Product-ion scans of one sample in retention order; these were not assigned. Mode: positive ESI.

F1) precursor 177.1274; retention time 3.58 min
strong (>30%): 159.117 177.127
medium (5-30%): 67.055 79.055 81.070 91.055 93.070 95.086 105.070 107.086 117.070 121.101 128.951 131.085 133.101 135.081 135.117 149.132
weak (<5%): 69.070 95.049 97.065 145.028

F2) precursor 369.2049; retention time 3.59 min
strong (>30%): 229.074 269.106 333.173 351.184
medium (5-30%): 95.086 241.111 243.089 247.085 251.095 259.121 270.109 287.116 352.189
weak (<5%): 69.070 74.942 81.070 83.086 102.131 109.102 114.092 123.117 185.132

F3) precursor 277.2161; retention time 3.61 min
strong (>30%): 67.055 79.055 81.070 93.070 95.086 107.086 121.101 135.117 277.215
medium (5-30%): 55.055 69.070 71.086 83.086 91.054 99.081 105.070 109.101 111.081 119.085 133.101 147.116 149.132

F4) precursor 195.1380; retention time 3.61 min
strong (>30%): 67.055 81.070 93.070 95.086 107.086 133.101 135.117 149.132
medium (5-30%): 55.055 69.070 79.055 81.034 83.086 90.948 91.054 97.065 117.070 118.925 131.085 159.117 177.127 195.137

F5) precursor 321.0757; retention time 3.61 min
strong (>30%): 149.023 199.039 235.075 263.070 265.085 321.075
medium (5-30%): 207.080 266.090 275.070 291.062 292.073 293.079
weak (<5%): 55.935 144.088 171.043 217.063 236.078 245.033 255.252 264.073 303.065 306.051

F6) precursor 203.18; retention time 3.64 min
strong (>30%): 95.086 105.070 107.086 109.101 119.085 133.101 147.117 161.132 203.179
medium (5-30%): 63.955 67.055 69.070 81.070 84.960 93.070 121.101 123.117 145.101 146.105 148.120 160.120 175.148

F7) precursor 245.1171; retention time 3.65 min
strong (>30%): 227.106 245.117
medium (5-30%): 121.065 137.059 151.075 183.117 199.112 228.110
weak (<5%): 93.070 97.101 107.049 125.096 131.085 145.100 155.085 168.093 173.132 175.074 184.120 203.106 209.096 217.121

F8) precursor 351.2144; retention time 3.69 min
strong (>30%): 351.214
medium (5-30%): 81.070 95.086 109.101 133.101 319.187
weak (<5%): 93.069 114.092 287.271 323.279

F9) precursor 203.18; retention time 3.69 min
strong (>30%): 84.960 95.086 105.070 107.086 109.101 119.086 133.101 147.117 161.133 203.180
medium (5-30%): 69.070 81.070 93.070 121.101 123.117 145.101 146.105 160.120 175.148 180.984
weak (<5%): 67.055 159.116

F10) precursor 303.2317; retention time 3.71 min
strong (>30%): 55.055 83.086 95.086 109.101 127.112 131.085 159.117 173.132 267.210 285.221 303.231
medium (5-30%): 81.070 93.070 107.086 119.086 121.101 133.101 135.117 145.101 147.116 201.164 215.143

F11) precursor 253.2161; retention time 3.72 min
strong (>30%): 55.055 67.055 69.070 81.070 83.086 93.070 95.086 97.102 107.086 109.101 121.101 133.101 135.117
medium (5-30%): 57.071 97.065 111.080 119.086 123.117 147.117 149.132 161.132 217.195

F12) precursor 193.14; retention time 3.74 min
strong (>30%): 119.049
medium (5-30%): 100.076 120.052 193.142
weak (<5%): 72.045 91.054 109.065

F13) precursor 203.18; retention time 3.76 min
strong (>30%): 84.960 95.086 105.070 109.101 119.086 133.101 147.117 161.132 203.179
medium (5-30%): 55.018 69.070 81.070 91.055 93.070 107.086 121.101 123.117 161.096 175.075 175.111 175.148 180.984

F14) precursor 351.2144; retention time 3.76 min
strong (>30%): 351.213
medium (5-30%): 66.933 74.074 114.091 280.795 319.188 336.098

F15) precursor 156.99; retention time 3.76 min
strong (>30%): 106.992 115.964 125.002
medium (5-30%): 74.938 78.997 92.948 97.008 110.072 126.956 133.974
weak (<5%): 53.940 63.925 72.938 73.938 113.964 114.967 116.961 130.008 133.950 142.078 144.966 151.960

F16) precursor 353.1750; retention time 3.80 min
strong (>30%): 187.148
medium (5-30%): 91.054 95.086 151.039 167.070 173.132 179.033 181.049 188.151 262.090
weak (<5%): 67.055 81.070 93.070 109.101 139.039 153.054 180.038 185.051 185.133 294.081 317.154 335.161

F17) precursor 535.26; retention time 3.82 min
strong (>30%): 499.288
medium (5-30%): 500.290
weak (<5%): 69.034 114.092 403.208

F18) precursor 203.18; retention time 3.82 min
strong (>30%): 95.086 107.086 109.101 119.085 133.101 147.117 161.132 203.180
medium (5-30%): 69.070 81.070 84.960 93.070 105.070 121.101 123.117 145.101 146.105 160.121 175.148 185.133
weak (<5%): 148.120 180.985

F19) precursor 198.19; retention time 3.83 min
strong (>30%): 165.054 166.058
weak (<5%): 74.097 81.070 83.086 125.003 167.060 183.065

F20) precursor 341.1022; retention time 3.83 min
strong (>30%): 227.070 283.060
medium (5-30%): 73.029 135.044 137.060 149.023 149.060 161.059 197.059 225.054 241.085 253.049 265.086 284.063 295.060 305.081 309.111 323.091
weak (<5%): 59.050 114.092 269.081 295.093

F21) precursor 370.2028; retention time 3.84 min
strong (>30%): 58.066 106.065
medium (5-30%): 370.202
weak (<5%): 72.081 107.069 119.060 147.092 195.092 313.144

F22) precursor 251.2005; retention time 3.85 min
strong (>30%): 67.055 81.070 93.070 95.086 109.101 121.101
medium (5-30%): 55.055 69.070 73.047 79.055 83.086 91.057 107.086 109.065 123.117 133.101 135.117 145.101 191.179 215.179 233.189 251.201

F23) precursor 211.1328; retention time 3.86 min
strong (>30%): 81.034 81.070 83.050 83.086 95.049
medium (5-30%): 55.055 67.055 69.070 79.055 91.055 93.070 95.086 97.101 105.070 107.086 119.086 129.070 133.101 147.117 157.101 175.111 193.122

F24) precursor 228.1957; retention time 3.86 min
strong (>30%): 67.055 81.070 83.086 95.086 109.101
medium (5-30%): 55.055 69.070 71.050 79.055 85.065 93.070 96.089 97.065 97.102 105.070 111.081 119.086 123.117 133.101 147.117 175.148 212.065

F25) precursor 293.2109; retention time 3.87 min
strong (>30%): 95.049 95.086 151.112 293.211
medium (5-30%): 55.055 67.055 71.086 79.055 81.070 83.086 93.070 99.081 105.070 107.086 109.101 119.086 121.101 123.080 145.101 149.096 163.111 165.127

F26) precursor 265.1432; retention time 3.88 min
strong (>30%): 151.075
medium (5-30%): 109.101 152.079 177.091 177.127 187.112 205.121 215.106 220.145 233.117 265.143
weak (<5%): 81.070 95.086 107.086 109.065 121.065 121.101 123.080 159.116 161.096 163.112 248.140

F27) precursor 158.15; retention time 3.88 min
strong (>30%): 55.935 102.092 106.992 125.002 128.951 158.154
medium (5-30%): 57.071 78.997 88.969 90.948 97.008 107.951 114.972 117.960 135.945 146.961 153.956
weak (<5%): 72.938 73.945 76.933 125.961 135.970

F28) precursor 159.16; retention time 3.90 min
strong (>30%): 55.935 102.092 128.951 135.945 159.157
medium (5-30%): 57.071 72.938 76.933 88.969 90.948 103.095 106.992 107.951 113.964 114.972 117.960 125.002 125.961 135.970 146.961 153.956
weak (<5%): 73.945

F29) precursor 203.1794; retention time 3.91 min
strong (>30%): 95.086 105.070 107.086 109.101 119.086 133.101 147.117 161.132 203.179
medium (5-30%): 67.055 69.071 81.070 84.960 91.055 93.070 121.101 123.117 145.101 175.148
weak (<5%): 135.116 148.120 159.116

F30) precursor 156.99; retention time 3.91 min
strong (>30%): 102.092 106.992 115.964 125.003
medium (5-30%): 57.071 74.938 78.997 92.948 97.008 133.975
weak (<5%): 53.940 69.070 72.938 73.938 110.071 113.964 114.965 116.107 126.955 132.976 133.950 144.966

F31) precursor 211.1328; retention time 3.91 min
strong (>30%): 67.055 81.034 81.070 83.050 83.086 95.049
medium (5-30%): 55.055 69.070 79.055 91.054 93.070 95.086 97.101 105.070 107.086 109.101 119.086 131.086 133.101 147.117 157.101 193.122

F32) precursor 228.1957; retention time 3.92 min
strong (>30%): 67.055 81.070 83.086 95.086 109.101
medium (5-30%): 55.055 64.091 69.070 79.055 85.065 93.070 96.089 97.065 97.102 107.086 111.081 119.086 123.117 133.101 147.117 175.148 212.065

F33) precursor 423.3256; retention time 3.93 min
strong (>30%): 81.070 95.086 105.070 107.086 109.101 119.086 121.101 133.101 145.101 149.132 159.117 161.132 163.148 173.132 175.148 187.148 189.164 191.179
medium (5-30%): 93.070 123.117 135.117 199.147

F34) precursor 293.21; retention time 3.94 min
strong (>30%): 71.086 81.070 95.050 95.086 151.112 293.211
medium (5-30%): 55.055 67.055 69.070 83.086 91.055 93.070 99.081 105.070 107.086 109.101 119.086 121.101 133.101 137.096 165.127 275.200

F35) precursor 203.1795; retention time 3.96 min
strong (>30%): 95.086 105.070 107.086 109.101 119.086 133.101 147.117 203.179
medium (5-30%): 69.070 81.070 84.960 91.054 93.070 121.101 123.116 161.096 161.132 175.075 175.148 180.984
weak (<5%): 67.055 175.111

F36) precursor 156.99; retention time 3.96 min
strong (>30%): 106.992 115.964 125.002
medium (5-30%): 74.938 78.997 92.948 97.008 102.092 126.955 133.974
weak (<5%): 53.940 55.055 57.071 69.070 72.938 73.938 110.071 113.964 114.965 116.972 133.950 144.965

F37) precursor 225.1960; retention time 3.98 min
strong (>30%): 100.112 225.196
medium (5-30%): 61.040 83.086 143.118
weak (<5%): 55.055 101.115 144.121 192.911

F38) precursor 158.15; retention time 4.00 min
strong (>30%): 55.935 97.008 106.992 125.003 128.951 135.945 158.154
medium (5-30%): 72.938 73.945 76.933 78.997 88.969 90.948 102.092 107.951 114.972 117.960 125.961 135.970 146.961 153.956
weak (<5%): 57.071

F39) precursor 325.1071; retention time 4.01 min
strong (>30%): 149.023 249.091 267.101 277.086 307.096
medium (5-30%): 135.044 147.044 157.064 185.059 221.096 231.080 250.094 267.065 268.072 268.104 278.089 279.101 284.067 292.071 295.096 297.076 325.107

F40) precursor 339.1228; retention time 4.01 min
strong (>30%): 280.073 281.117 309.112
medium (5-30%): 73.065 237.053 249.091 251.106 252.078 265.050 279.101 281.077 282.119 310.116
weak (<5%): 114.092 121.101 221.096 225.089 277.086 280.101 298.772 310.082 339.124

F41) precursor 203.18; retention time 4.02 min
strong (>30%): 95.086 105.070 109.101 119.086 133.101 147.117 161.132 203.179
medium (5-30%): 55.055 67.055 69.071 81.070 83.086 84.960 93.070 107.086 121.101 123.117 145.101 148.120 159.117 175.148

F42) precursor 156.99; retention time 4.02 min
strong (>30%): 106.992 115.964 125.003
medium (5-30%): 74.938 78.997 92.948 97.008 102.092 133.975
weak (<5%): 53.940 57.071 72.938 90.948 110.071 113.964 114.967 116.962 116.972 126.955 133.950 144.966 148.018

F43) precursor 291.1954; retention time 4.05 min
strong (>30%): 55.055 57.034 67.055 79.055 81.070 83.086 91.055 93.070 95.086 97.101 107.086 109.065 117.070 119.086 121.101 131.086 135.080 145.101 147.080 161.096 273.184 291.195

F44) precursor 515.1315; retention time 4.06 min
strong (>30%): 64.004
medium (5-30%): 58.995 64.001 104.940 270.710 307.707 400.699

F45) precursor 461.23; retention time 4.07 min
strong (>30%): 425.251
medium (5-30%): 407.237 426.253
weak (<5%): 69.070 95.086 107.086 114.091 135.080 142.083 308.869 321.118 369.211

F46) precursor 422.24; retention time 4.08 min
strong (>30%): 67.055 69.070 79.055 81.070 91.055 93.070 95.086 105.070 107.086 109.101 119.086 121.101 131.086 133.101 135.117 145.101 147.117 159.117 173.132 275.200
medium (5-30%): 83.086 149.096

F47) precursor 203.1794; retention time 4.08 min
strong (>30%): 95.086 109.101 119.086 133.101 147.117 161.132 203.179
medium (5-30%): 55.055 69.070 81.070 84.960 93.070 105.070 107.086 121.101 123.117 148.120 159.116 175.148 180.984
weak (<5%): 67.055 83.086

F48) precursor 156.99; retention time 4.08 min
strong (>30%): 106.992 115.964 125.003
medium (5-30%): 74.938 78.997 92.948 97.008 102.092 133.975
weak (<5%): 53.940 57.071 72.938 73.938 90.948 110.071 113.964 114.966 116.961 126.955 130.008 133.950 144.966

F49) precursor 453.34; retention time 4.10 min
strong (>30%): 95.086 107.086 109.101 119.086 121.101 133.101 135.117 147.117 159.117 161.132 173.132 187.148 189.164 201.164 203.180 215.179
medium (5-30%): 81.070 93.070 105.070 145.101 149.132 175.147

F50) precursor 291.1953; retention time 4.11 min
strong (>30%): 55.055 57.034 67.055 79.055 81.070 83.086 91.055 93.070 97.102 105.070 107.086 109.101 117.070 119.086 125.096 131.085 135.080 145.101 147.080 273.184
medium (5-30%): 95.086 161.096

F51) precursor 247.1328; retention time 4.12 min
strong (>30%): 153.054 247.133
medium (5-30%): 93.070 95.086 97.065 109.101 111.045 133.101 139.039 145.101 159.117 163.075 173.132 179.070 183.117 187.111 189.091 201.127 201.164 211.112 219.138 229.122

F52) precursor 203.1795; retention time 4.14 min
strong (>30%): 95.086 107.086 109.101 147.117 203.179
medium (5-30%): 69.070 81.070 93.070 105.070 119.086 121.101 123.117 133.101 161.132 175.148
weak (<5%): 63.899 67.055 84.960 91.054 96.089 135.117 148.120

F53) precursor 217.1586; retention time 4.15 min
strong (>30%): 171.117 199.148
medium (5-30%): 63.919 133.101 143.085 156.093 157.101 161.096 170.109 172.120 184.125 200.151 217.158
weak (<5%): 95.086 105.070 119.086 147.117 157.011 159.117 173.132 175.111 175.148

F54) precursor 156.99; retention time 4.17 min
strong (>30%): 106.992 115.964 125.003
medium (5-30%): 74.938 78.997 92.948 97.008 126.955 133.975
weak (<5%): 53.940 72.938 73.938 90.948 102.092 110.071 113.964 114.967 116.960 116.972 130.008 133.950 144.966

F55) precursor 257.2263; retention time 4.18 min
strong (>30%): 161.132 257.226
medium (5-30%): 81.070 83.086 93.070 95.086 105.070 107.086 109.101 119.086 121.101 131.049 133.101 135.117 145.101 147.116 149.133 153.018 159.117 173.132 187.148 201.163

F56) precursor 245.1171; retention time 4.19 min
strong (>30%): 217.122 245.117
medium (5-30%): 175.075 199.111 203.070 209.096 212.083 218.125 227.106 230.093
weak (<5%): 69.034 97.101 171.116 184.088 185.095 189.091 190.062 197.096 200.115 202.099 203.106 228.110

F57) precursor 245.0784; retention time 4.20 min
strong (>30%): 217.122
medium (5-30%): 175.075 199.111 203.070 209.096 212.083 218.125 227.106 230.093 245.077
weak (<5%): 56.965 147.080 171.117 178.979 181.101 185.095 189.091 190.062 200.115 202.099 203.106 228.110

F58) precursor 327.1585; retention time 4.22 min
strong (>30%): 133.065 137.060 163.075
medium (5-30%): 103.055 105.070 121.065 131.049 135.080 138.063 145.064 151.075 164.079 203.106 227.001 251.105 268.072 281.080 281.116 282.086 309.114
weak (<5%): 263.105 279.100

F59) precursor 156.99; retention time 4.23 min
strong (>30%): 106.992 115.964 125.003
medium (5-30%): 74.938 78.997 92.948 97.008 133.975
weak (<5%): 53.940 72.938 73.938 102.092 110.071 113.964 114.966 116.972 126.955 130.009 133.951 144.965 148.018 156.991

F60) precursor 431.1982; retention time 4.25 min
strong (>30%): 220.087 313.144 431.197
medium (5-30%): 63.963 195.091 221.090 237.113 314.148
weak (<5%): 63.959 81.070 119.060 238.116

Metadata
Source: Euphorbiaceae
MS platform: Q-Exactive Plus
Preparation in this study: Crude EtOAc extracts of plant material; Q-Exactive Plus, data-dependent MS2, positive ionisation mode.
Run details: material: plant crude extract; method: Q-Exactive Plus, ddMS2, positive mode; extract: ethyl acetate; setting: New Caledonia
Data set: New Caledonian Euphorbiaceae part1
Tags: euphorbiaceae, new-caledonia
